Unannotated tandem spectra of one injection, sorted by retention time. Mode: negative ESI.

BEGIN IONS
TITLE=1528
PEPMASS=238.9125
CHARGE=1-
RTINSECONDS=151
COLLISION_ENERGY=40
59.0139 470
61.9885 156
74.9909 81
91.0224 98
116.9286 719
117.9287 33
142.9251 113
161.7980 32
176.8943 113
194.9062 360
195.1394 50
201.0718 288
202.0788 934
202.1028 46
203.0868 939
220.9026 54
223.0285 999
238.9137 119
END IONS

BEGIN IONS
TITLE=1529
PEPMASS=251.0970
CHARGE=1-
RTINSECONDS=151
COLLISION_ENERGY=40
84.9906 180
101.0306 155
129.0258 117
130.0334 64
164.9628 36
165.0786 40
189.1150 42
201.0717 350
202.0788 974
203.0867 999
217.1094 139
END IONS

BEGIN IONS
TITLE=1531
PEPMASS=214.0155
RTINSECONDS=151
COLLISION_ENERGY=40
59.0140 47
61.9885 27
78.9594 29
100.8714 27
117.1323 26
132.0125 399
154.9135 47
169.9359 41
177.9034 32
201.0276 25
201.0717 336
202.0788 882
202.1027 50
203.0865 999
END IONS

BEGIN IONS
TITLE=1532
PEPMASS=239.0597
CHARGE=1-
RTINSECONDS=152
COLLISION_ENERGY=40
59.0138 463
61.9883 138
74.9908 65
81.1144 27
91.0222 88
116.9286 431
135.9653 26
142.9252 102
148.1320 25
176.8951 50
179.9563 26
194.9057 300
201.0716 346
202.0788 852
202.9778 27
203.0518 31
203.0864 959
220.9019 28
223.0282 999
END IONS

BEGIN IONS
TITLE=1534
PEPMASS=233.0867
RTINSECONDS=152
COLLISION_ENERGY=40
59.0139 31
61.9886 30
120.8941 31
141.1613 27
147.0678 675
201.0712 318
202.0788 959
203.0871 999
212.9044 27
218.1446 31
END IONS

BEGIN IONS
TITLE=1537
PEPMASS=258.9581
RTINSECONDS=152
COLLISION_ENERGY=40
91.9893 26
93.9027 29
95.9184 48
178.9911 55
201.0714 380
202.0537 25
202.0788 946
203.0871 999
222.9813 53
240.9925 58
END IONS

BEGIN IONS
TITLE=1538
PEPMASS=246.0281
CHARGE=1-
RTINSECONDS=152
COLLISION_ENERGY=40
98.9625 33
116.9493 35
147.0458 40
164.0725 61
201.0717 406
202.0788 999
203.0338 31
203.0870 984
219.0807 27
END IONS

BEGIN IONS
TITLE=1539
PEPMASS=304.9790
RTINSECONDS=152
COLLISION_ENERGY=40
59.0140 100
80.0458 25
99.9258 31
141.0173 53
162.9167 69
177.9039 42
201.0716 364
202.0788 987
203.0516 35
203.0869 999
304.9804 63
END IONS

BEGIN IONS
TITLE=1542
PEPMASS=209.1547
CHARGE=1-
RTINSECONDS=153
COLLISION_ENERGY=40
66.9552 24
73.0383 26
201.0719 298
202.0788 999
203.0868 965
209.1547 373
END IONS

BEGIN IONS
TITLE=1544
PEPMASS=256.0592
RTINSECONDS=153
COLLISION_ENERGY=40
201.0715 381
202.0571 26
202.0788 922
203.0869 999
212.8958 26
END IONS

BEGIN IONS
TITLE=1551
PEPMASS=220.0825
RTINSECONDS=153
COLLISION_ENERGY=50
59.0140 55
61.9884 239
74.9910 76
76.0290 31
148.8279 28
201.0714 383
202.0788 973
202.9762 34
203.0869 999
END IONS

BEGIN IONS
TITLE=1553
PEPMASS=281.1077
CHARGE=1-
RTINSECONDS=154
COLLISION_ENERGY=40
101.0308 88
129.0254 64
130.0332 77
132.0449 27
138.0872 30
201.0715 367
202.0788 972
203.0869 999
217.1086 53
218.1126 230
243.7629 26
251.0967 33
252.0997 179
253.9673 29
END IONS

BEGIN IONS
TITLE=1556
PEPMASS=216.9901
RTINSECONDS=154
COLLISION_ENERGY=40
59.0139 999
61.9884 534
117.9582 50
132.0123 22
132.9819 23
146.0723 22
172.0882 50
174.9927 328
201.0719 88
202.0788 222
203.0866 247
END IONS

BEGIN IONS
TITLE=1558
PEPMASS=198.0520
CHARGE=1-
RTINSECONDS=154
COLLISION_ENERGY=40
61.9884 999
83.7388 96
91.8338 88
134.6248 96
141.5201 99
179.4671 83
179.9857 120
END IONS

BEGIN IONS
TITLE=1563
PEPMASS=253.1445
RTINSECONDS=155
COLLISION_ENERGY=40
86.1059 27
100.9338 99
183.0525 31
201.0715 345
202.0788 999
203.0872 923
209.1549 149
END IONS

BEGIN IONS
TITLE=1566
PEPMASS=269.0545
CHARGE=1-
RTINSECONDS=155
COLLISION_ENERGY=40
63.9304 26
72.9934 38
143.0464 79
159.8735 28
201.0712 311
202.0788 999
203.0870 999
END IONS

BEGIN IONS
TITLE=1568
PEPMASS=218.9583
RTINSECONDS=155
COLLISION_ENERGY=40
59.0140 138
61.9885 40
75.1027 30
87.0342 31
115.9556 127
159.9451 142
162.9170 38
174.9691 87
178.9107 30
201.0714 338
202.0788 917
203.0869 999
END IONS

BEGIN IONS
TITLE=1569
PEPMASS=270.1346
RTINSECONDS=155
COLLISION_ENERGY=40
91.9176 31
94.0917 29
139.0770 41
148.1520 25
183.0676 27
201.0713 361
202.0788 972
202.9780 35
203.0510 34
203.0868 999
230.0169 30
270.1348 77
END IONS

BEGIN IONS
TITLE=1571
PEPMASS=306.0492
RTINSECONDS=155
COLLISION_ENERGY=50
52.9058 27
126.9830 27
178.9031 31
201.0712 345
202.0788 999
202.9782 32
203.0868 916
219.9445 31
END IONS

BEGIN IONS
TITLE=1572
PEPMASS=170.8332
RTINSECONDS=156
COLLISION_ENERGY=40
51.9218 21
66.0099 29
67.0667 19
86.9757 18
94.8615 20
144.9925 22
145.0264 23
170.8333 999
END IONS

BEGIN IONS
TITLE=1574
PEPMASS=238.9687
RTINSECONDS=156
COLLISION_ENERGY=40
59.0139 596
61.9884 163
74.9910 63
91.0225 78
93.0016 31
116.9285 417
134.1004 29
142.9253 80
176.8959 66
179.9555 27
194.9056 331
201.0710 333
202.0788 965
203.0869 977
220.9035 36
223.0285 999
END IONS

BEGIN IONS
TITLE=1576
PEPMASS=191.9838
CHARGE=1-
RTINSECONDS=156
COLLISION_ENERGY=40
59.0139 999
66.0704 48
132.9706 143
145.8648 53
146.8628 59
146.9146 57
176.9607 134
END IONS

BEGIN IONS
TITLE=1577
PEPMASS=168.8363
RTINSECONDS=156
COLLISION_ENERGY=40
92.9017 23
120.0068 24
135.0978 22
168.8362 999
END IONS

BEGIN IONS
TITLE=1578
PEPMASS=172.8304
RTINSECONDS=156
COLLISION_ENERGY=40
59.0137 20
67.0061 24
68.0830 20
82.0772 22
120.9978 23
154.9475 491
172.8307 999
END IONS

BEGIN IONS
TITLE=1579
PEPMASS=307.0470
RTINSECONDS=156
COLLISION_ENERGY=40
95.9716 27
99.0598 34
117.9466 53
119.9633 46
201.0713 343
202.0788 968
203.0867 999
225.0664 38
247.0272 60
265.0369 127
END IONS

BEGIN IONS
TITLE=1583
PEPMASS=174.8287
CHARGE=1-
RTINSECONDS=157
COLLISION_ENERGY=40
59.0139 78
60.0872 37
108.9911 86
117.1357 41
130.9655 48
156.9451 53
174.8285 999
END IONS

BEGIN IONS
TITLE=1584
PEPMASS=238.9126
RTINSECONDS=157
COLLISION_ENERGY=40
59.0139 616
61.9886 134
74.9910 80
91.0223 77
116.9287 524
117.9285 33
118.9272 33
135.9661 41
142.9253 83
149.0103 54
176.8963 72
176.9196 32
194.9061 366
195.9061 39
201.0710 283
202.0788 825
203.0867 856
220.9018 46
223.0284 999
238.9129 89
END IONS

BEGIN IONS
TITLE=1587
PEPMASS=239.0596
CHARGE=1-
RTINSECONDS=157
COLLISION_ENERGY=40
59.0139 590
61.9885 116
74.9910 76
91.0223 106
93.0015 38
116.9287 443
135.9655 57
142.9257 107
149.0106 29
176.8950 68
194.9060 321
201.0722 259
202.0788 754
203.0870 759
206.9965 36
220.9026 31
223.0286 999
END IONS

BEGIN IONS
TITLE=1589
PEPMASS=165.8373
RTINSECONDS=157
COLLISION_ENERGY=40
79.9577 76
80.9169 71
97.8979 57
165.8375 999
END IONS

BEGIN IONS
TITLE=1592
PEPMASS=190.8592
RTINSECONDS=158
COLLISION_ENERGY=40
50.9010 30
59.0141 99
61.9884 112
64.8879 29
87.9829 103
131.9728 193
144.8664 999
190.8607 68
END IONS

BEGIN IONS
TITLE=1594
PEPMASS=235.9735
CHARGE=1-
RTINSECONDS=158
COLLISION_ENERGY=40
59.0139 999
60.0173 77
89.9783 30
116.9287 165
133.9682 51
152.0028 29
177.9581 42
192.9841 21
201.0712 56
202.0788 162
203.0873 162
END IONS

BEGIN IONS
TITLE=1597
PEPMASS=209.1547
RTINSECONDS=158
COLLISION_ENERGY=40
77.9156 36
99.9257 48
201.0724 338
202.0564 29
202.0788 986
203.0870 999
209.1548 308
END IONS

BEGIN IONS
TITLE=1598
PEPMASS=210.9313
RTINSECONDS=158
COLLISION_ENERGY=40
59.0139 229
71.8894 34
107.9284 190
116.9024 33
151.9183 120
154.0638 85
167.1451 54
201.0713 346
202.0565 32
202.0788 999
203.0869 934
END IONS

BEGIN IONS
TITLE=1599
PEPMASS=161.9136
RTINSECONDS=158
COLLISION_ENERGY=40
107.8877 29
115.9208 999
116.9285 29
117.9286 723
118.9265 58
120.0321 44
143.9254 117
161.9142 208
END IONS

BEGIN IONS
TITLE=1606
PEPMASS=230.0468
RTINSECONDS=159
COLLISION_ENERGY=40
59.0140 41
100.0403 46
148.0441 999
201.0717 338
202.0788 991
203.0868 939
END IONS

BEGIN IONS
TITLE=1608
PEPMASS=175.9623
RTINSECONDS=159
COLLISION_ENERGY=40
59.0141 999
65.1788 368
87.5514 463
87.9832 757
131.9737 503
172.6884 360
173.2377 337
END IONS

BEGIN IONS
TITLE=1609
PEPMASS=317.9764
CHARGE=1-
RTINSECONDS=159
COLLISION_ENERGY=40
55.8959 31
59.0139 181
201.0718 311
202.0788 985
203.0870 999
230.1631 33
235.9745 90
END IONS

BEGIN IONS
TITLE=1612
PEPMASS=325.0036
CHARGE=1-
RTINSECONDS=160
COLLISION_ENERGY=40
99.9606 54
143.9509 55
148.0439 62
149.9192 389
151.9533 74
159.9825 48
161.9379 54
163.9347 34
201.0714 335
202.0788 978
202.9781 47
203.0871 999
204.9610 56
205.9691 301
208.8816 30
249.9592 156
264.9839 236
282.9933 587
284.7866 33
END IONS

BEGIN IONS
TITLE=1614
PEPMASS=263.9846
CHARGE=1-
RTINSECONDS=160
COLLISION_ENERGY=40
59.0138 57
104.9318 62
115.9114 37
119.9552 71
145.9577 30
148.0725 31
148.9222 76
159.9751 42
163.9453 105
174.0630 31
201.0715 295
202.0788 968
203.0526 33
203.0869 999
204.9719 79
247.0983 30
END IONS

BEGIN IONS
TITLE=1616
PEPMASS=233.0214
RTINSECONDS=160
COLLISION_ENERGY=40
61.9884 999
147.0677 24
201.0718 56
202.0788 180
203.0867 179
233.0215 23
END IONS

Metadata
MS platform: Thermo Orbitrap Exploris 120
Run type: pooled QC
Sample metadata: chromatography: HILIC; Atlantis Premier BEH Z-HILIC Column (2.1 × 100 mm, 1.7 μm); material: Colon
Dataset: Metabolic Flux Analysis of Glycolysis and the Pentose Phosphate Pathway Using U-¹³C-Glucose Stable Isotope Tracing in WT type and TIGAR-knockout HIEC-6 cells
Accession: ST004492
